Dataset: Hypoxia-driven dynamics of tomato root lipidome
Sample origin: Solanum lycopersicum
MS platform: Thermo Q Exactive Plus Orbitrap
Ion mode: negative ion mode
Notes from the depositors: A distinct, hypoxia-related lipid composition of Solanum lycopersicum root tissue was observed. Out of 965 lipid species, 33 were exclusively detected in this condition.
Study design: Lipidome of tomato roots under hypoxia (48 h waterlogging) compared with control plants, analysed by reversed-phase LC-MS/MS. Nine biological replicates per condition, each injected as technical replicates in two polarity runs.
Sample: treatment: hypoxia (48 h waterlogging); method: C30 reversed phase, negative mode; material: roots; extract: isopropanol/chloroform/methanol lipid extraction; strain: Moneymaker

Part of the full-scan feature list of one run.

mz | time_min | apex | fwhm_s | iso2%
134.8936 | 19.09 | 3.6e5 | 3 | -
780.5970 | 19.09 | 1.7e5 | 10 | -
826.5871 | 19.09 | 1.4e5 | 11 | -
860.6383 | 19.09 | 1.3e5 | 12 | 16
712.6096 | 19.09 | 1.2e5 | 11 | -
190.8875 | 19.09 | 1.0e5 | 59 | -
134.9205 | 19.09 | 8.0e4 | 39 | -
112.9448 | 19.10 | 1.8e5 | 7 | -
113.0236 | 19.11 | 1.9e5 | 5 | -
112.9802 | 19.11 | 1.8e5 | 14 | -
228.9053 | 19.12 | 9.4e4 | 43 | -
127.0386 | 19.13 | 6.1e4 | 8 | -
100.9244 | 19.17 | 1.8e5 | 8 | -
113.0240 | 19.19 | 1.1e5 | 3 | -
112.9457 | 19.20 | 1.7e5 | 2 | -
158.9896 | 19.20 | 9.7e4 | 3 | -
147.9200 | 19.20 | 7.8e4 | 145 | -
113.9248 | 19.21 | 3.1e5 | 5 | -
960.7062 | 19.21 | 1.2e5 | 9 | 17
782.5242 | 19.27 | 8.3e4 | 8 | -
699.5893 | 19.29 | 7.9e4 | 9 | -
133.9223 | 19.31 | 3.0e5 | 36 | -
131.9143 | 19.31 | 1.4e5 | 37 | -
134.8933 | 19.32 | 4.6e5 | 8 | -
113.9248 | 19.32 | 3.4e5 | 6 | -
115.9594 | 19.32 | 5.4e4 | 14 | -
113.0227 | 19.33 | 2.0e5 | 15 | -
130.9276 | 19.33 | 1.4e5 | 27 | -
112.9461 | 19.34 | 1.3e5 | 7 | -
842.6707 | 19.34 | 6.1e4 | 15 | -
112.9801 | 19.35 | 1.7e5 | 10 | -
133.9222 | 19.36 | 2.9e5 | 5 | -
160.9172 | 19.36 | 2.1e5 | 94 | -
112.9449 | 19.36 | 1.7e5 | 12 | -
956.6650 | 19.36 | 9.4e4 | 17 | -
127.0387 | 19.36 | 6.3e4 | 13 | -
134.8933 | 19.37 | 3.8e5 | 12 | -
113.9248 | 19.37 | 3.6e5 | 5 | -
131.9143 | 19.37 | 1.6e5 | 17 | -
112.9802 | 19.37 | 1.6e5 | 5 | -
134.9205 | 19.37 | 7.9e4 | 14 | -
868.6071 | 19.38 | 2.2e5 | 17 | -
113.0238 | 19.38 | 1.5e5 | 3 | -
783.5996 | 19.38 | 8.0e4 | 7 | -
737.5936 | 19.38 | 7.2e4 | 9 | -
130.9276 | 19.39 | 1.5e5 | 7 | -
118.9254 | 19.39 | 1.4e5 | 43 | -
117.9176 | 19.40 | 2.3e5 | 43 | -
768.5971 | 19.40 | 9.6e4 | 10 | 19
158.9814 | 19.40 | 5.8e4 | 8 | -
814.5873 | 19.41 | 7.1e4 | 9 | -
957.6688 | 19.41 | 6.1e4 | 16 | -
160.9727 | 19.41 | 3.0e5 | 129 | -
134.9205 | 19.41 | 8.9e4 | 15 | -
158.9677 | 19.41 | 6.8e4 | 20 | -
700.6106 | 19.41 | 6.4e4 | 8 | -
159.0383 | 19.41 | 6.0e4 | 6 | -
115.9149 | 19.41 | 5.4e4 | 7 | -
869.6104 | 19.43 | 1.2e5 | 16 | -
133.9223 | 19.44 | 3.3e5 | 13 | -
142.9277 | 19.44 | 3.0e5 | 73 | -
100.9244 | 19.44 | 2.1e5 | 12 | -
879.6346 | 19.44 | 1.5e5 | 9 | 24
102.9304 | 19.44 | 6.2e4 | 16 | -
898.6542 | 19.48 | 1.0e5 | 11 | 25
112.9801 | 19.52 | 1.8e5 | 12 | -
826.5870 | 19.52 | 1.6e5 | 12 | 23
555.4782 | 19.54 | 6.2e4 | 11 | -
853.6194 | 19.55 | 7.1e4 | 10 | 23
780.5971 | 19.55 | 2.2e5 | 12 | 16
113.0228 | 19.56 | 2.1e5 | 4 | -
712.6096 | 19.56 | 1.9e5 | 10 | -
870.6214 | 19.56 | 1.4e5 | 11 | 16
112.9807 | 19.57 | 1.2e5 | 4 | -
149.9357 | 19.59 | 2.6e5 | 2 | -
112.9805 | 19.59 | 1.7e5 | 12 | -
113.0233 | 19.62 | 2.3e5 | 3 | -
772.5862 | 19.62 | 2.0e5 | 9 | -
773.5896 | 19.65 | 9.9e4 | 8 | -
112.9799 | 19.66 | 2.0e5 | 10 | -
113.0224 | 19.66 | 1.8e5 | 2 | -
810.6016 | 19.67 | 7.2e4 | 8 | 17
146.9222 | 19.68 | 1.1e5 | 7 | -
113.0226 | 19.70 | 2.0e5 | 6 | -
248.9602 | 19.72 | 2.8e5 | 15 | -
158.9896 | 19.72 | 1.2e5 | 62 | -
685.6140 | 19.73 | 6.5e4 | 12 | -
112.9454 | 19.75 | 1.8e5 | 8 | -
527.4467 | 19.80 | 1.8e5 | 9 | -
666.6045 | 19.84 | 7.1e4 | 7 | -
113.0229 | 19.85 | 2.2e5 | 8 | -
112.9801 | 19.85 | 2.2e5 | 12 | -
872.6829 | 19.88 | 2.2e5 | 10 | 19
867.6351 | 19.88 | 1.0e5 | 11 | 20
127.0386 | 19.88 | 5.4e4 | 3 | -
333.8558 | 19.89 | 6.2e4 | 22 | -
115.9148 | 19.89 | 5.9e4 | 8 | -
798.6014 | 19.90 | 5.4e4 | 10 | 25
149.9357 | 19.91 | 3.2e5 | 24 | -
160.9727 | 19.91 | 3.1e5 | 26 | -
117.9176 | 19.91 | 2.1e5 | 9 | -
100.9244 | 19.91 | 2.1e5 | 20 | -
112.9460 | 19.91 | 1.9e5 | 11 | -
134.9205 | 19.91 | 9.3e4 | 10 | -
102.9304 | 19.91 | 7.3e4 | 24 | -
158.9674 | 19.91 | 6.1e4 | 26 | -
113.9248 | 19.92 | 3.7e5 | 10 | -
197.9624 | 19.92 | 6.8e4 | 45 | -
210.9157 | 19.93 | 9.2e4 | 26 | -
133.9222 | 19.94 | 2.9e5 | 3 | -
113.0228 | 19.94 | 2.2e5 | 6 | -
213.9100 | 19.94 | 1.9e5 | 25 | -
112.9803 | 19.94 | 1.8e5 | 13 | -
145.9300 | 19.94 | 1.5e5 | 29 | -
160.9781 | 19.94 | 1.1e5 | 27 | -
101.9226 | 19.94 | 5.6e4 | 12 | -
118.9228 | 19.96 | 3.0e5 | 25 | -
117.9176 | 19.96 | 2.2e5 | 3 | -
162.8923 | 19.96 | 1.1e5 | 136 | -
118.9351 | 19.96 | 7.5e4 | 24 | -
156.8937 | 19.96 | 7.0e4 | 26 | -
227.9813 | 19.96 | 5.4e4 | 26 | -
764.6019 | 19.99 | 3.0e5 | 9 | 13
114.9326 | 19.99 | 2.3e5 | 18 | -
112.9445 | 19.99 | 1.7e5 | 4 | -
679.5670 | 19.99 | 1.6e5 | 8 | 12
637.5887 | 19.99 | 7.6e4 | 9 | -
134.9205 | 19.99 | 7.6e4 | 16 | -
294.9501 | 19.99 | 5.5e4 | 24 | -
902.6935 | 20.00 | 3.6e5 | 11 | 15
133.9222 | 20.00 | 3.3e5 | 2 | -
696.6147 | 20.00 | 2.6e5 | 9 | 13
117.9176 | 20.00 | 2.3e5 | 15 | -
112.9882 | 20.00 | 2.2e5 | 430 | -
127.0386 | 20.00 | 6.3e4 | 4 | -
113.9876 | 20.01 | 4.7e5 | 2 | -
101.9322 | 20.02 | 1.9e5 | 6 | -
334.8545 | 20.02 | 5.9e4 | 21 | -
113.0235 | 20.03 | 1.9e5 | 3 | -
112.9801 | 20.05 | 2.0e5 | 6 | -
133.9223 | 20.06 | 3.1e5 | 9 | -
112.9892 | 20.06 | 1.6e5 | 11 | -
112.9901 | 20.06 | 7.9e4 | 4 | -
145.0858 | 20.06 | 7.2e4 | 147 | -
127.0386 | 20.06 | 6.6e4 | 4 | -
159.0389 | 20.06 | 5.5e4 | 18 | -
118.9254 | 20.07 | 1.3e5 | 27 | -
200.8581 | 20.08 | 1.3e5 | 22 | -
114.9326 | 20.10 | 2.1e5 | 7 | -
112.9460 | 20.10 | 1.8e5 | 4 | -
336.8554 | 20.10 | 8.1e4 | 20 | -
128.9582 | 20.10 | 6.5e4 | 265 | -
113.9248 | 20.11 | 3.5e5 | 9 | -
258.9006 | 20.11 | 3.4e5 | 22 | -
134.8933 | 20.11 | 3.4e5 | 11 | -
112.9802 | 20.11 | 2.0e5 | 9 | -
160.9172 | 20.11 | 2.0e5 | 25 | -
136.8903 | 20.11 | 1.1e5 | 21 | -
259.9004 | 20.11 | 8.9e4 | 21 | -
101.9226 | 20.11 | 6.0e4 | 12 | -
101.9322 | 20.12 | 1.9e5 | 9 | -
113.0230 | 20.13 | 2.0e5 | 6 | -
547.3614 | 20.13 | 6.9e4 | 27 | -
821.6300 | 20.16 | 2.4e5 | 9 | 19
112.9446 | 20.16 | 1.6e5 | 5 | -
671.4875 | 20.16 | 1.3e5 | 8 | 15
938.6549 | 20.16 | 1.0e5 | 8 | -
984.6444 | 20.17 | 7.3e4 | 8 | 38
974.7213 | 20.17 | 5.7e4 | 10 | 27
112.9803 | 20.18 | 1.8e5 | 10 | -
113.0238 | 20.19 | 1.5e5 | 3 | -
939.6578 | 20.19 | 5.6e4 | 7 | -
870.6673 | 20.20 | 5.0e5 | 11 | 17
559.5001 | 20.20 | 2.4e5 | 10 | -
112.9456 | 20.20 | 1.5e5 | 2 | -
116.9195 | 20.21 | 4.8e5 | 3 | -
129.0543 | 20.22 | 9.7e4 | 404 | -
113.0233 | 20.23 | 1.8e5 | 1 | -
127.0386 | 20.24 | 5.5e4 | 6 | -
112.9802 | 20.24 | 1.4e5 | 10 | -
752.6020 | 20.25 | 1.0e5 | 13 | -
684.6147 | 20.28 | 2.3e5 | 9 | 16
113.0232 | 20.28 | 1.6e5 | 2 | -
112.9464 | 20.28 | 7.8e4 | 2 | -
947.5315 | 20.32 | 5.5e4 | 9 | -
113.0234 | 20.34 | 1.7e5 | 5 | -
158.9897 | 20.39 | 1.1e5 | 32 | -
149.9357 | 20.43 | 3.6e5 | 33 | -
112.9800 | 20.43 | 1.9e5 | 11 | -
810.5920 | 20.44 | 4.5e5 | 8 | 20
127.0387 | 20.44 | 6.2e4 | 13 | -
134.8933 | 20.45 | 3.2e5 | 27 | -
100.9244 | 20.45 | 2.0e5 | 11 | -
900.6697 | 20.45 | 8.2e4 | 10 | -
113.0228 | 20.46 | 2.3e5 | 8 | -
134.9204 | 20.46 | 7.0e4 | 8 | -
160.9172 | 20.49 | 2.1e5 | 27 | -
112.9802 | 20.49 | 1.8e5 | 5 | -
333.8557 | 20.49 | 6.0e4 | 22 | -
222.8776 | 20.50 | 3.5e5 | 29 | -
